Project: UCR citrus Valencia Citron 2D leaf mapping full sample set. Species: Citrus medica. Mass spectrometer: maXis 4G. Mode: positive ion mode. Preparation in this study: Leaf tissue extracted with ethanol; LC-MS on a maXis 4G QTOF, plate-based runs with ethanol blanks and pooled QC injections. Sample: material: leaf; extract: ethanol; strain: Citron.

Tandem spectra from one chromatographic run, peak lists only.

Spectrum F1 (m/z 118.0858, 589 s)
104.9354 7%; 118.0851 100%

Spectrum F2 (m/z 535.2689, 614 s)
405.2006 9%; 419.2249 16%; 433.1913 7%; 435.2578 18%; 447.2199 17%; 461.2359 6%; 465.3069 7%; 506.2272 7%; 507.2852 13%; 535.2712 100%

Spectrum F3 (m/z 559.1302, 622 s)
162.9945 3%; 174.9909 2%; 185.0133 3%; 208.0331 2%; 227.0484 4%; 301.0883 4%; 330.9147 3%; 357.0835 3%; 413.1713 3%; 559.1306 100%

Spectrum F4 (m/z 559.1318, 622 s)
190.9056 2%; 191.0308 3%; 223.0760 3%; 267.0055 2%; 301.0542 2%; 357.0660 4%; 373.1018 7%; 402.7784 2%; 511.8580 2%; 559.1321 100%

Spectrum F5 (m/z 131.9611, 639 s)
89.9225 5%; 114.0664 9%; 121.9662 100%; 122.9697 9%; 123.9629 7%; 131.9640 21%

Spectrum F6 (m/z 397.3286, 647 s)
209.0098 8%; 221.9979 7%; 235.0117 6%; 321.3416 10%; 349.1871 8%; 359.0003 18%; 374.1936 8%; 395.2478 6%; 397.3253 100%

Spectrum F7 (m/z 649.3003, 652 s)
274.8842 13%; 338.1807 14%; 407.1501 13%; 431.1867 16%; 433.1972 15%; 448.2279 16%; 461.2001 13%; 575.2620 35%; 603.2711 18%; 649.3049 100%

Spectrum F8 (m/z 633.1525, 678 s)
216.0013 8%; 277.2257 7%; 281.0616 7%; 295.0596 8%; 356.0733 9%; 357.0688 8%; 373.1018 19%; 412.7970 10%; 488.2844 8%; 633.1480 100%

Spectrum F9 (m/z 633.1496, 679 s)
225.0637 4%; 226.0486 2%; 287.0172 2%; 356.0664 2%; 359.0521 2%; 359.0688 2%; 371.0978 5%; 373.0912 5%; 450.2508 2%; 633.1519 100%

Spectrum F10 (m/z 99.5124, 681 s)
87.6442 11%; 88.0022 11%; 88.2373 8%; 88.2845 5%; 97.0079 100%; 97.5202 6%; 98.0058 10%

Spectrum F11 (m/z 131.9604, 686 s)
121.9365 5%; 121.9648 100%; 122.9721 4%; 131.9604 17%

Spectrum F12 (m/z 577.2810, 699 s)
391.1948 5%; 406.2108 7%; 420.2417 5%; 433.1989 4%; 476.2132 5%; 503.2430 23%; 504.2469 16%; 549.2856 31%; 550.2889 6%; 577.2787 100%

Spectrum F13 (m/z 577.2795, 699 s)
404.1442 3%; 420.2248 5%; 488.2332 4%; 503.2425 21%; 504.2428 7%; 520.9565 3%; 549.2889 21%; 550.2888 9%; 574.5163 3%; 577.2797 100%

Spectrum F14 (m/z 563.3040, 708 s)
418.2123 4%; 420.2264 4%; 433.2003 6%; 434.2521 5%; 435.2552 10%; 447.2274 10%; 448.2160 6%; 461.2347 6%; 535.2991 14%; 563.3039 100%

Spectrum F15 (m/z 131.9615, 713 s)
89.9051 5%; 89.9407 3%; 91.0091 7%; 114.9776 3%; 116.9734 5%; 121.9660 100%; 123.9539 4%; 123.9683 3%; 131.9610 4%

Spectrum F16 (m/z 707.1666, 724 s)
200.1180 3%; 223.0655 7%; 286.0141 5%; 301.0581 5%; 360.0300 4%; 371.1059 5%; 373.0996 10%; 447.1180 8%; 683.5118 4%; 707.1677 100%

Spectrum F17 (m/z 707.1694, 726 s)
168.0386 3%; 214.9962 3%; 299.0728 2%; 357.0692 4%; 371.1011 3%; 372.1036 4%; 445.1190 4%; 704.1062 3%; 705.1559 3%; 707.1728 100%

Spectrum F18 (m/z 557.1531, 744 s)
107.9681 9%; 141.0715 9%; 217.0117 8%; 228.0273 9%; 245.1466 9%; 301.0646 8%; 368.9427 16%; 372.7389 12%; 526.7106 9%; 557.1481 100%

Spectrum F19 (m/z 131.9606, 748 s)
83.0464 4%; 86.0945 6%; 96.9438 5%; 109.0174 4%; 116.9774 7%; 121.9417 4%; 121.9646 100%; 122.9652 7%; 123.9734 6%; 131.9580 3%

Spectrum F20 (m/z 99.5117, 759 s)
88.0033 38%; 89.0110 19%; 97.0108 100%; 99.5123 70%

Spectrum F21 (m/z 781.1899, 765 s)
209.0121 6%; 223.0601 5%; 225.0404 8%; 299.0548 5%; 301.0584 8%; 355.0699 7%; 359.0212 5%; 371.1006 5%; 372.1092 6%; 781.1877 100%

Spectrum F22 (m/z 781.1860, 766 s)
225.0426 5%; 299.0598 5%; 355.0706 3%; 356.0729 4%; 357.0734 3%; 371.0936 4%; 372.1101 3%; 373.1009 5%; 447.1191 4%; 781.1856 100%

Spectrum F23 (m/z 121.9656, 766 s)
82.0638 2%; 121.9653 100%

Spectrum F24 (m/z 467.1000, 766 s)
87.9750 14%; 181.1239 11%; 209.1567 8%; 251.1273 12%; 300.1361 8%; 315.9245 10%; 352.1882 8%; 366.7292 11%; 465.2276 13%; 467.0995 100%

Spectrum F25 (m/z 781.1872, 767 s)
225.0606 5%; 299.0836 5%; 356.0751 5%; 359.0284 5%; 360.0331 5%; 361.0203 5%; 371.0978 6%; 372.0990 6%; 779.5123 5%; 781.1882 100%

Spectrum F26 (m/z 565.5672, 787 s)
271.9459 9%; 281.3011 8%; 282.2793 100%; 283.2789 24%; 299.3046 18%; 309.3235 13%; 310.3102 99%; 311.3140 24%; 327.3330 33%; 565.5717 79%

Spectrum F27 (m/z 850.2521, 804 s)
223.0643 28%; 225.0467 55%; 267.0012 34%; 285.0122 27%; 299.0627 83%; 355.0706 100%; 371.1067 75%; 372.1006 41%; 373.0900 29%; 445.1177 34%

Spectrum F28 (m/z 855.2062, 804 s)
285.0099 7%; 299.0664 10%; 355.0713 13%; 356.0760 8%; 371.1009 13%; 372.1040 7%; 373.1003 9%; 374.0898 7%; 445.1199 9%; 855.2083 100%

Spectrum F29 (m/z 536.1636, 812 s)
149.0415 31%; 167.0516 20%; 268.9900 22%; 281.0542 35%; 299.0620 100%; 300.0626 62%; 301.0598 22%; 503.1076 37%; 519.1401 27%; 536.1628 25%

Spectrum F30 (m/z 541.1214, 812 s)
300.0657 5%; 301.0622 14%; 503.1054 5%; 505.0972 7%; 521.1318 7%; 536.1802 10%; 537.1664 5%; 538.1637 6%; 539.1740 6%; 541.1206 100%

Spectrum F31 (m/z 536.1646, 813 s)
167.0543 23%; 281.0478 28%; 282.0535 25%; 283.0309 25%; 299.0643 100%; 300.0620 51%; 344.9728 30%; 345.9738 25%; 519.1409 33%; 536.1619 20%

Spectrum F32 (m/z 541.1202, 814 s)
149.0611 13%; 185.0037 12%; 225.0435 11%; 247.8367 12%; 274.1986 11%; 301.0603 12%; 319.2264 11%; 359.0244 13%; 506.1113 17%; 541.1135 100%

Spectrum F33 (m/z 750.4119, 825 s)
147.1177 8%; 255.0463 6%; 357.0618 6%; 693.3538 24%; 694.3685 10%; 696.3495 5%; 709.3792 100%; 710.3807 34%; 711.3809 40%; 712.3721 14%

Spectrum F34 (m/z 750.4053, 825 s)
204.0727 7%; 271.0802 7%; 387.2118 8%; 693.3431 8%; 694.3597 8%; 695.3444 12%; 709.3779 100%; 710.3830 36%; 711.3774 53%; 712.3999 11%

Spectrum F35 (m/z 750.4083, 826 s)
387.2024 4%; 489.1496 4%; 631.4299 4%; 693.3397 10%; 694.3487 3%; 695.3485 3%; 709.3810 100%; 710.3873 42%; 711.3801 55%; 712.3907 19%

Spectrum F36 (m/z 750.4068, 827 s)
331.1527 4%; 333.0628 5%; 487.1850 3%; 693.3484 10%; 694.3551 8%; 695.3548 3%; 709.3821 100%; 710.3820 34%; 711.3868 45%; 712.3865 17%

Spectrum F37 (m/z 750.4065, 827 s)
331.1449 5%; 333.0651 3%; 471.1440 3%; 693.3486 12%; 694.3535 5%; 695.3453 4%; 709.3796 100%; 710.3853 38%; 711.3810 45%; 712.3817 19%

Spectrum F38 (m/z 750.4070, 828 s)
219.0946 3%; 331.1528 4%; 487.1730 3%; 693.3525 9%; 694.3561 5%; 695.3538 4%; 709.3826 100%; 710.3815 36%; 711.3840 48%; 712.3817 18%

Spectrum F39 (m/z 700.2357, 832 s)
223.0603 20%; 225.0364 17%; 285.0125 17%; 297.0848 27%; 299.0631 34%; 355.0643 26%; 371.1023 100%; 372.1012 23%; 445.1272 43%; 645.3705 18%

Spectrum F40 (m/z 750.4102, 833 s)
335.0675 9%; 487.1860 7%; 489.1884 8%; 653.3101 8%; 693.3530 18%; 695.3549 12%; 709.3821 100%; 710.3858 33%; 711.3835 41%; 712.4025 12%

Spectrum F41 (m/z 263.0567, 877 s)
121.9647 19%; 131.9648 12%; 139.9770 12%; 144.9814 55%; 146.9778 19%; 162.9910 11%; 181.0018 100%; 183.0005 26%; 191.0079 14%; 204.0170 99%

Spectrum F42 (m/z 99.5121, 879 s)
74.9372 3%; 78.9955 6%; 88.0041 32%; 92.9489 3%; 97.0094 100%; 98.0078 23%

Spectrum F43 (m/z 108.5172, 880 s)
80.9506 7%; 82.9289 6%; 88.0060 16%; 89.0044 9%; 98.0134 100%; 98.1218 6%; 98.9490 3%; 102.9590 4%; 106.0117 8%

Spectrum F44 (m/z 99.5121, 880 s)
74.9401 3%; 78.9985 4%; 88.0037 37%; 97.0097 100%; 98.0076 18%

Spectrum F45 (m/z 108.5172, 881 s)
77.9990 17%; 87.0057 34%; 89.0045 13%; 89.9505 6%; 96.0085 37%; 98.0126 100%; 98.9461 13%; 100.0132 9%; 104.0138 10%; 106.0134 8%

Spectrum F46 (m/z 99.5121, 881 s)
74.9377 5%; 78.9990 5%; 86.9995 2%; 88.0046 37%; 89.0009 9%; 90.9680 3%; 92.9481 2%; 96.0076 3%; 97.0092 100%; 98.0083 39%

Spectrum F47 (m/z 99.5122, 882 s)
77.9983 10%; 79.9971 3%; 87.0043 59%; 88.0038 43%; 89.0019 6%; 91.9995 4%; 96.0102 38%; 97.0088 100%; 97.0294 10%; 98.0069 14%

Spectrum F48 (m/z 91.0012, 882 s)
76.0222 10%; 78.9980 21%; 79.0192 13%; 87.0035 45%; 88.0038 100%; 88.0563 9%; 89.0026 20%; 91.0024 9%

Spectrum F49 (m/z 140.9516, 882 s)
96.9683 5%; 98.8967 6%; 98.9759 18%; 99.9492 7%; 113.9630 8%; 114.9684 5%; 116.9865 15%; 117.9500 5%; 134.9946 13%; 140.9514 100%

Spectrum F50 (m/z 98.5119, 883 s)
78.0005 4%; 86.0054 5%; 87.0041 100%; 88.0048 9%; 88.0221 7%; 95.0113 3%; 96.0090 59%; 96.9764 3%; 97.0078 19%

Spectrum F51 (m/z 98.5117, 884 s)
78.9991 2%; 87.0036 100%; 88.0054 8%; 88.0233 3%; 90.9473 3%; 95.0092 5%; 96.0090 97%; 96.0378 2%; 97.0094 22%

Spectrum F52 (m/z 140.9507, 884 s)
90.9479 6%; 98.9742 16%; 111.9669 6%; 113.9659 8%; 116.9861 25%; 117.9412 6%; 118.9429 9%; 131.9653 6%; 134.9945 6%; 140.9515 100%

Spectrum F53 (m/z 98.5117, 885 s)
77.9981 6%; 86.0059 8%; 87.0039 100%; 88.0065 3%; 88.0218 4%; 88.9481 2%; 90.9477 4%; 96.0089 85%; 96.0766 3%; 97.0089 9%

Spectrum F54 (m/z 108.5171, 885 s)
77.9991 11%; 86.0067 11%; 87.0034 100%; 90.9469 5%; 95.0100 13%; 96.0094 64%; 98.0164 5%; 99.9459 5%; 105.0130 14%; 106.0328 4%

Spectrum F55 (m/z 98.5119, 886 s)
77.9979 13%; 86.0059 6%; 87.0038 78%; 87.0882 3%; 88.0033 6%; 88.0217 3%; 89.0010 3%; 90.9478 2%; 96.0095 100%; 97.0078 10%

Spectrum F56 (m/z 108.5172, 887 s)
77.9993 5%; 86.0077 10%; 87.0039 100%; 88.0229 4%; 94.0122 4%; 95.9888 3%; 96.0093 45%; 100.0043 4%; 105.0124 4%; 106.0323 7%

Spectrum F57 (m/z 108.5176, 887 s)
78.0007 10%; 78.9456 5%; 82.9960 6%; 86.0053 14%; 87.0041 100%; 88.0072 7%; 95.0105 10%; 96.0087 60%; 97.0117 7%; 106.0344 5%

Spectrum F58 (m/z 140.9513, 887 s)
90.9463 4%; 97.0273 6%; 97.9917 6%; 98.9737 15%; 103.9554 5%; 116.9828 13%; 128.9688 9%; 130.0226 7%; 134.9984 10%; 140.9505 100%

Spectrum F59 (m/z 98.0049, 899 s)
77.9999 5%; 85.0057 3%; 86.0059 3%; 87.0045 100%; 96.0107 23%

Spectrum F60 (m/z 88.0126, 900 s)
86.0083 100%
